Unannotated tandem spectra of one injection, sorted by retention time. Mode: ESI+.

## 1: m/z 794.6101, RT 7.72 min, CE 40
794.6144; 100
300.9563; 20
195.0032; 14
709.9921; 5
484.3230; 5
81.0702; 3
129.0797; 3
348.2641; 3
583.5251; 2

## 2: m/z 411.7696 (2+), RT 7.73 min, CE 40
300.9750; 100
319.1936; 69
86.0967; 60
321.2084; 59
339.2205; 57
502.3272; 52
504.3431; 51
709.9236; 40
62.5013; 37
337.2057; 29

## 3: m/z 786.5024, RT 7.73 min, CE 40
184.0734; 100
461.2032; 38
786.4941; 36
124.9376; 27
86.0969; 26
463.2190; 26
185.0769; 23
124.9999; 19
186.0775; 8
142.9475; 6

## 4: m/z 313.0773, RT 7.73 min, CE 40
299.0616; 100
283.0302; 23
266.9991; 19
300.0622; 13
281.0511; 11
73.0475; 8
297.0462; 7
91.0579; 4
265.0206; 4

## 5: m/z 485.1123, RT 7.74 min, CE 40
485.1130; 100
300.9646; 8
53.9269; 7
453.3671; 7
53.9300; 4
90.9775; 3
53.8997; 3
471.3791; 3
64.9780; 3
53.9020; 2

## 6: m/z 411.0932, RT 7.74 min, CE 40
411.0936; 100
216.1677; 2
319.1935; 1
339.2206; 1
86.0968; 1
216.1933; 1
337.2048; 1
300.9479; 1
321.2111; 1
396.0724; 1

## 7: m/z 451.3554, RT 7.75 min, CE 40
451.3596; 100
315.1920; 13
300.9649; 5
321.2610; 4
90.9775; 3
387.2485; 2
261.9962; 2

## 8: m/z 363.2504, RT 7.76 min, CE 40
363.2505; 100
90.9771; 35
158.9640; 19
226.9514; 12
336.2193; 6
165.0530; 3
318.2101; 2
84.9602; 2
345.2401; 1

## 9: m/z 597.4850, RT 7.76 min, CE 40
67.0548; 100
81.0705; 91
95.0858; 78
203.0530; 67
93.0701; 64
79.0545; 51
91.0543; 45
69.0703; 42

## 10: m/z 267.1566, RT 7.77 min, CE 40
267.1563; 100
215.2737; 3
136.0616; 3
249.1850; 1
84.9601; 1
69.0704; 1
95.0851; 1
98.9844; 1
57.0705; 1
121.0656; 1

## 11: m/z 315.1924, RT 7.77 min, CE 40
315.1925; 100
84.9602; 71
284.1533; 70
302.1641; 37
256.1583; 36
301.0601; 35
274.1688; 25
285.0296; 7
268.9988; 6
102.9707; 5

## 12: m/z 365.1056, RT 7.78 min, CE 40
351.1844; 100
333.1738; 45
365.1067; 41
347.2591; 10
56.9656; 9
300.9781; 5

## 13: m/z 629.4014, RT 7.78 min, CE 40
629.3984; 100
215.2048; 38
300.9600; 11
288.9195; 5
184.8582; 4
69.9308; 3
545.8633; 3
212.9023; 3
436.9485; 3
68.0409; 3

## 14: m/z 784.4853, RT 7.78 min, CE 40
184.0733; 100
86.0969; 21
125.0000; 16

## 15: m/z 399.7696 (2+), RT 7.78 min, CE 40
339.2208; 100
478.3293; 87
321.2101; 65
86.0970; 58
479.3334; 32
163.0155; 25
56.9656; 23
124.9999; 21
313.2048; 20
340.2250; 18

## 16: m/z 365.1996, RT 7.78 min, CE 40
351.1843; 100
333.1734; 46
56.9656; 12
352.1840; 9
347.2581; 9
365.2033; 7
334.1728; 5
216.9264; 4

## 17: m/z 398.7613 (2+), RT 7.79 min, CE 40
478.3287; 100
319.1943; 68
86.0969; 54
337.2045; 50
339.2207; 45
321.2102; 30
163.0154; 21
125.0000; 19
56.9655; 17
262.9226; 17

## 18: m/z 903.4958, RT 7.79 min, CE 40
286.9904; 100
903.4962; 45
461.2032; 7
124.9377; 7
268.9801; 7
305.0015; 4

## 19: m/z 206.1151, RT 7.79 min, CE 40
206.1159; 100
58.0659; 7
177.9565; 4
191.9725; 3
84.9605; 3
145.9662; 2
59.0693; 2
83.9302; 1
163.9776; 1
164.0717; 1

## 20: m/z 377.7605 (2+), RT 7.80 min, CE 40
377.7606; 100
57.0707; 69
71.0862; 44
111.0444; 27
85.1018; 23
345.2402; 10
215.1954; 9
98.9758; 7
56.9656; 7
283.1951; 7

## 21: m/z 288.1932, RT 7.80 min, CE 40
90.9770; 100
220.9346; 64
288.1935; 10

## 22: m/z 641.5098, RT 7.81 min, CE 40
641.5130; 100
300.9685; 10
300.9070; 3
190.8419; 3

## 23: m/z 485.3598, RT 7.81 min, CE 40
485.3663; 100
53.9268; 3
300.9627; 3
453.3689; 2
53.9299; 2
53.8997; 2
64.9781; 1
90.9770; 1
53.9022; 1
467.3119; 1

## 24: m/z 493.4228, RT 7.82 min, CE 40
493.4228; 100
288.9220; 95
90.9771; 81
220.9344; 40
300.9715; 17
461.3037; 5
476.3133; 5
288.8859; 5

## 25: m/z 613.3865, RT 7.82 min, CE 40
300.9702; 100
217.0480; 33
70.8945; 28
74.9583; 26
147.1952; 25

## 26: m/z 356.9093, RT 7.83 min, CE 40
90.9771; 100
288.9219; 68
220.9348; 59
73.0475; 24
91.0579; 24
300.9648; 15
287.0087; 12
311.1909; 9
62.9824; 9
270.9763; 7

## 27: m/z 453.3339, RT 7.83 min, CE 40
453.3354; 100
317.2069; 23
188.0447; 10
300.9693; 8
198.9880; 2
349.2645; 2
109.1009; 2
90.9767; 2
379.1732; 2
64.9778; 2

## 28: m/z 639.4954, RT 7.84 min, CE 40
639.4969; 100
213.8831; 48
300.9656; 15
213.8578; 10
290.1037; 4
626.6277; 4
326.2452; 4
104.8540; 4
418.3481; 3
101.9569; 3

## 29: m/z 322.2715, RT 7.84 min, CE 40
322.2711; 100
215.6652; 3

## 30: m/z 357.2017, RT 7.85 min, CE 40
90.9771; 100
357.2009; 100
288.9220; 59
220.9345; 57
91.0578; 26
73.0475; 24
214.9969; 24
287.0070; 16
62.9825; 11
270.9758; 10

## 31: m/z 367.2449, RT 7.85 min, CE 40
367.2434; 100
335.1892; 93
317.1788; 40
353.2007; 20
56.9655; 9
110.9752; 9
336.1938; 8
349.2032; 7
81.0702; 5
84.9598; 5

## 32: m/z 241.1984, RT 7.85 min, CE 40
241.1978; 100
75.0267; 80
93.0370; 71
209.1150; 35
229.0004; 20
215.7965; 19
115.0575; 16
227.0216; 11
107.0524; 10
227.0407; 9

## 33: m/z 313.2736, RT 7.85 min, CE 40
299.0616; 100
283.0307; 26
313.2738; 24
300.0625; 20
266.9991; 19
281.0505; 11
73.0475; 10
57.0706; 9
297.0471; 6
91.0580; 5

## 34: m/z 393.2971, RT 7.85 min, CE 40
377.7599; 100
300.9829; 48
300.9403; 29

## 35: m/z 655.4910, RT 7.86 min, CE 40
655.4917; 100
215.1909; 34
300.9745; 5
300.9406; 4
438.3667; 3
477.7101; 3
66.8875; 3
237.8763; 3
80.9324; 2

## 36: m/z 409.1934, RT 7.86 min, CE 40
341.2062; 100
213.8974; 12
90.9772; 11
323.1958; 9
342.2095; 8
62.9825; 7
213.9237; 6
83.0860; 5
300.9568; 5
69.0704; 4

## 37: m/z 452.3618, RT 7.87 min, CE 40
452.3646; 100
317.2056; 10
214.0754; 9
214.1149; 6
300.9669; 5
188.0455; 4
186.0665; 3
317.1725; 2
214.1495; 2
353.1634; 2

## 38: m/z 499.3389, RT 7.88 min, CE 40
499.3395; 100
90.9771; 57
226.9515; 54
213.8929; 33
158.9641; 23
300.9549; 8
481.3274; 4
226.9256; 3
86.0962; 3

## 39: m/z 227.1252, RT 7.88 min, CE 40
90.9770; 100
227.1254; 20
158.9641; 19
213.9937; 4

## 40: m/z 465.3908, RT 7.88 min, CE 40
465.3899; 100
300.9779; 6
300.9355; 3
447.1355; 2
335.1894; 2
339.1883; 2
433.3379; 1
90.9770; 1
190.0017; 1
64.9779; 1

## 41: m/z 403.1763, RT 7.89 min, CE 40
385.1662; 100
215.1030; 28
403.1767; 19
129.0186; 14
90.9771; 12
386.1689; 10
300.9687; 9
375.1813; 5
334.9165; 5
357.1715; 5

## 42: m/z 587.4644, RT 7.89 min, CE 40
587.4613; 100
300.9777; 9
64.9783; 7
213.1197; 4
213.2535; 3
184.0727; 3
308.9339; 3
68.0922; 3
270.9450; 3

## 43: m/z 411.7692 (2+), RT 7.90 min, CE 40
319.1944; 100
339.2207; 79
86.0969; 67
504.3441; 66
337.2048; 64
502.3288; 59
321.2100; 47
124.9996; 23
163.0151; 21
503.3352; 16

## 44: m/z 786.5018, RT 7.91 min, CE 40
184.0734; 100
86.0969; 24
185.0770; 23
125.0000; 21
461.2037; 17
124.9376; 14
463.2195; 13
186.0782; 7
87.1001; 4
60.0815; 4

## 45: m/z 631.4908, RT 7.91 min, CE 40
631.4926; 100
300.9699; 8
81.0707; 2
445.2221; 2
81.0235; 1

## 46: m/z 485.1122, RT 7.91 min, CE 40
485.1127; 100
453.3707; 3
300.9597; 3
453.1752; 3
53.8996; 3
53.9271; 3
90.9770; 3
53.9021; 2
220.1254; 2
53.9295; 2

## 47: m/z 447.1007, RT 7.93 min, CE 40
311.1261; 100
142.9386; 31
379.1140; 21
90.9770; 9
216.0763; 9
312.1298; 5

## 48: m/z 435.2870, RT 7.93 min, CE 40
435.2831; 100
216.9429; 36
421.2252; 9
403.2150; 7
300.9714; 7
88.9633; 5
56.9654; 5
265.8500; 4
354.8576; 4
111.9472; 4

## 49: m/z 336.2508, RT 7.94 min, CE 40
192.0996; 100
336.2556; 52
206.1152; 32
172.9428; 16
154.9323; 10
56.9655; 10
318.2411; 8
190.9537; 7
94.0267; 7
64.9781; 7

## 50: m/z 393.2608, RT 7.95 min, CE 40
393.2568; 100
377.7605; 2
215.1963; 2
215.2234; 2
300.9692; 1
324.8932; 1
378.2576; 1
90.9763; 1

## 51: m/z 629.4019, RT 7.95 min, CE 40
629.3999; 100
69.9306; 3
341.2050; 3
300.9784; 3
203.0529; 3
456.2744; 1
591.6931; 1
67.0547; 1
144.1636; 1

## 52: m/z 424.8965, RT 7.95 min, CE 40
365.1931; 100
281.1354; 32
207.0623; 12
90.9768; 9
288.9224; 8
309.1304; 7
300.9590; 7
369.1511; 7

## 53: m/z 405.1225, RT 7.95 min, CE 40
387.2503; 100
373.0970; 24
222.9192; 23
214.2672; 10
391.1054; 8
64.9778; 7
200.9528; 6
300.9752; 6
129.0181; 5
204.9100; 4

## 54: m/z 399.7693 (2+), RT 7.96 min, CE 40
339.2205; 100
478.3286; 96
321.2097; 65
86.0969; 57
479.3322; 32
56.9655; 21
124.9998; 20
163.0155; 20
319.1938; 15
313.2044; 15

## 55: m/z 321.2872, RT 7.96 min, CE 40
321.2581; 100
321.0951; 1
321.3497; 1
321.1688; 1

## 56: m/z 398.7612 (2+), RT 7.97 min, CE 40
478.3288; 100
319.1942; 74
86.0969; 56
337.2046; 55
339.2211; 49
321.2098; 29
262.9218; 25
479.3324; 22
64.9781; 22
163.0151; 22

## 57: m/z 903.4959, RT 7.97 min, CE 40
286.9903; 100
903.4949; 45
216.0945; 9
461.2026; 7
124.9376; 6
268.9802; 5
304.9997; 5

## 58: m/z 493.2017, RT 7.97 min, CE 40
288.9220; 100
90.9771; 82
220.9346; 41
425.2145; 37
216.1506; 19
311.1267; 9
461.2993; 7
216.1255; 5
158.9644; 5
356.9106; 4

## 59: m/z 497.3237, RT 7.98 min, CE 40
213.7818; 100
156.9545; 74
479.3177; 68
184.0742; 56
90.9770; 42
104.1070; 38
292.9261; 35
300.9479; 33
226.7513; 25
272.8068; 25

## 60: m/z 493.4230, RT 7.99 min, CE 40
493.4225; 100
90.9771; 66
288.9219; 64
220.9342; 28
425.2141; 16
300.9691; 7
289.9250; 4
425.1582; 3
356.9097; 3
226.9517; 3

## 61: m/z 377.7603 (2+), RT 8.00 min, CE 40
57.0706; 100
71.0862; 64
111.0444; 42
85.1017; 33
377.7603; 15
213.4719; 13
300.9683; 4

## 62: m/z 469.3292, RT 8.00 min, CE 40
469.3247; 100
437.3039; 21
213.9716; 10
213.9324; 9
401.1587; 6
135.0020; 6
332.9464; 4
123.0440; 4
300.9480; 3
90.9772; 3

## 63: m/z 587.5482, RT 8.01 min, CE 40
587.5488; 100
300.9407; 5
90.9772; 4
315.1891; 4
300.9935; 3
64.9776; 3
336.0918; 2
550.9703; 2
137.9143; 2
131.1540; 2

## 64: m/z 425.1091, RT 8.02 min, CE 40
425.1136; 100
365.1934; 38
90.9772; 24
288.9220; 18
220.9350; 14
281.1363; 10
300.9760; 6
207.0628; 4
369.1529; 3
327.1413; 2

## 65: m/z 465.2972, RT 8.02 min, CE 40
465.3020; 100
300.9563; 25
329.2045; 6
86.0971; 6
184.0739; 5
64.9781; 5
135.0025; 4
365.7954; 4
363.3037; 3
75.9755; 3

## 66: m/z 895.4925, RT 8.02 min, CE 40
286.9904; 100
895.4901; 40
300.9664; 13
305.0009; 6
124.9374; 5
268.9807; 4
317.2080; 4

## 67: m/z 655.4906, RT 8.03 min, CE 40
655.4912; 100
217.8845; 10
300.9748; 2

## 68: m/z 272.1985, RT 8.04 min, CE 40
272.1985; 100
90.9771; 30
213.8780; 21
204.9574; 9
258.0331; 2
57.0704; 2
244.0186; 1
84.9599; 1
129.0186; 1

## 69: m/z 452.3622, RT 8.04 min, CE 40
452.3645; 100
216.1098; 4
216.1365; 3
317.2071; 3
300.9726; 2
186.0662; 2
154.9432; 1
95.0860; 1
64.9781; 1
255.1751; 1

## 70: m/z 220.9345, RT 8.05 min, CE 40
90.9771; 100
58.0659; 44
215.8493; 5

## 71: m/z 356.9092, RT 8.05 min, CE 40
90.9771; 100
288.9218; 68
220.9346; 61
91.0579; 21
73.0474; 21
287.0071; 13
296.2946; 13
320.2557; 8
300.9603; 6
70.0655; 5

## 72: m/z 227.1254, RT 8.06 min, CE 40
90.9770; 100
158.9642; 19
227.1243; 17

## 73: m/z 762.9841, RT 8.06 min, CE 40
184.0734; 100
185.0771; 27
86.0969; 24
125.0000; 20
186.0780; 13
457.2336; 8
87.1002; 6
300.9510; 5

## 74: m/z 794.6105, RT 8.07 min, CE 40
794.6144; 100
195.0039; 4
484.3265; 4
300.9759; 3
86.0971; 3
184.0749; 2
81.0704; 2
300.9438; 2
713.6434; 2
671.5931; 1

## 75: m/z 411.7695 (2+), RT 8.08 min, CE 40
319.1946; 100
337.2050; 83
339.2202; 82
504.3439; 79
86.0969; 76
502.3291; 71
321.2101; 55
213.8050; 35
163.0156; 31
125.0000; 23

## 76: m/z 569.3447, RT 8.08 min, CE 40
569.3439; 100
300.9790; 4
90.9768; 3
142.9380; 2
109.8618; 2
226.9523; 2
341.2748; 2
333.1930; 1
202.2251; 1
197.1613; 1

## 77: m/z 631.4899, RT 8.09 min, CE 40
631.4927; 100
300.9766; 5
300.9350; 2
319.2232; 2
81.0702; 1
363.6925; 1
293.9282; 1
103.9717; 1
107.0109; 1

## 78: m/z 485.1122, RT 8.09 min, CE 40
485.1130; 100
215.1518; 20
453.3687; 5
90.9768; 4
300.9493; 3
53.8994; 3
53.9021; 3
64.9780; 3
123.0435; 3
53.9298; 2

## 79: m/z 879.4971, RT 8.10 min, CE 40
286.9903; 100
879.4959; 38
283.0187; 9
300.9518; 8
124.9377; 6
268.9786; 5
461.2026; 5
305.0005; 4

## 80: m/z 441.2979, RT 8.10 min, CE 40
441.2975; 100
123.0442; 63
214.1968; 10
90.9770; 9
214.1583; 5
83.0859; 5
81.0704; 5
95.0858; 4
107.0855; 3
95.0494; 3

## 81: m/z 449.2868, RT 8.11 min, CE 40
449.2856; 100
127.0366; 2
337.1617; 2
111.0418; 2
215.7488; 1
199.0939; 1
171.0630; 1
215.0890; 1
83.0107; 1
377.1944; 1

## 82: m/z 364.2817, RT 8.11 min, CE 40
364.2860; 100
215.1281; 49
81.0191; 20
90.9772; 19
203.0529; 17
94.0266; 14
207.1596; 13
236.1618; 11
346.2700; 10
158.9643; 10

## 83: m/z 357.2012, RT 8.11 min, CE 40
357.2010; 100
90.9771; 97
288.9218; 62
220.9344; 51
73.0474; 26
91.0579; 20
287.0064; 14
311.1896; 9
325.2064; 9
215.1292; 7

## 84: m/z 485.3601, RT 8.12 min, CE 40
485.3669; 100
453.3720; 5
300.9470; 4
53.9269; 4
53.9297; 3
53.8996; 3
90.9768; 3
53.9022; 3
64.9777; 2
53.9230; 2

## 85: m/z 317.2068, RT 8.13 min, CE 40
317.2065; 100
213.5505; 3

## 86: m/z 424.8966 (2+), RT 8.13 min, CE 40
288.9219; 100
90.9771; 87
220.9346; 55
214.2793; 16
365.1935; 10

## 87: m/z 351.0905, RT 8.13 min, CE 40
351.0904; 100
90.9770; 39
337.2043; 36
319.1924; 33
282.9047; 23
56.9654; 7
300.9743; 7
220.9346; 6
300.9155; 5
325.2047; 3

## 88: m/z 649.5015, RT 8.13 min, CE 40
649.4957; 100
300.9473; 8
487.2876; 7
521.6802; 3
634.5095; 2
367.3911; 2
78.9897; 2

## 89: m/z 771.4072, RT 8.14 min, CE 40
771.4047; 100
163.1117; 41
300.9653; 7
149.0593; 4
147.0803; 3
549.2784; 3
387.1827; 2
130.0531; 2
431.4310; 2
97.1357; 2

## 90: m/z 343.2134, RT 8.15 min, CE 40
311.1893; 100
329.2001; 53
293.1788; 40
56.9656; 24
312.1926; 9
215.9101; 8
325.2069; 7
330.2042; 5
181.0494; 4
294.1830; 4

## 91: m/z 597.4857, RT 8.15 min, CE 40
300.9734; 100
81.0706; 90
67.0549; 78
95.0861; 76
93.0704; 69
79.0547; 56
91.0545; 42
69.0703; 33
203.0523; 32

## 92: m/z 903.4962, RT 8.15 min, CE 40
286.9902; 100
903.4956; 47
461.2020; 7
268.9802; 6
300.9657; 5
124.9374; 5

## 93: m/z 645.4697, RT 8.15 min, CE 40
645.4703; 100
585.3401; 32
300.9513; 12
203.0533; 10
333.2015; 6
346.9034; 5
561.0275; 4
304.7900; 4
159.1191; 4
157.1352; 4

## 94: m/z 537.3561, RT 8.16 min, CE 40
477.3339; 100
478.3359; 7

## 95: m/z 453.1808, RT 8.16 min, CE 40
317.2064; 100
214.2296; 19
385.1933; 8
318.2082; 4

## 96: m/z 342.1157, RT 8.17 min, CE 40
342.1160; 100
311.1893; 14
213.7953; 9
283.2633; 8
329.1994; 8
293.1783; 6
310.1711; 3
56.9656; 3
84.9601; 3
300.9723; 2

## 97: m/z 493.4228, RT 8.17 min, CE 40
493.4221; 100
288.9219; 48
90.9771; 42
220.9346; 22
171.0637; 5
155.0680; 5
127.0366; 4
381.1907; 3
111.0421; 3
62.9824; 3

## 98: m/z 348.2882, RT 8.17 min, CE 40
300.9679; 100
82.9452; 43
335.1909; 43
84.9602; 31
317.1758; 28
335.1494; 22
172.0196; 22
340.9110; 21
56.9655; 20
208.0838; 17

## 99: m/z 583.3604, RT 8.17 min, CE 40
583.3591; 100
214.0783; 22
311.1884; 4
300.9804; 4
90.9765; 4
515.1497; 2
300.9393; 2
447.1648; 2
64.9778; 2
158.9647; 2

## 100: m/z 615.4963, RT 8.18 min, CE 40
615.4941; 100
300.9522; 6
67.0549; 3
81.0702; 3
95.0859; 3
372.6945; 2
526.0566; 2
125.9889; 2
59.9467; 2

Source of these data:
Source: Triticum aestivum
Mass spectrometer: Thermo Q Exactive HF-X Orbitrap
Extract: 80% methanol
Strain: Zhengmai 7698
Method: positive polarity, C18
Material: grain
Run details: sample source: wheat grains; cultivar: ZM7698
Data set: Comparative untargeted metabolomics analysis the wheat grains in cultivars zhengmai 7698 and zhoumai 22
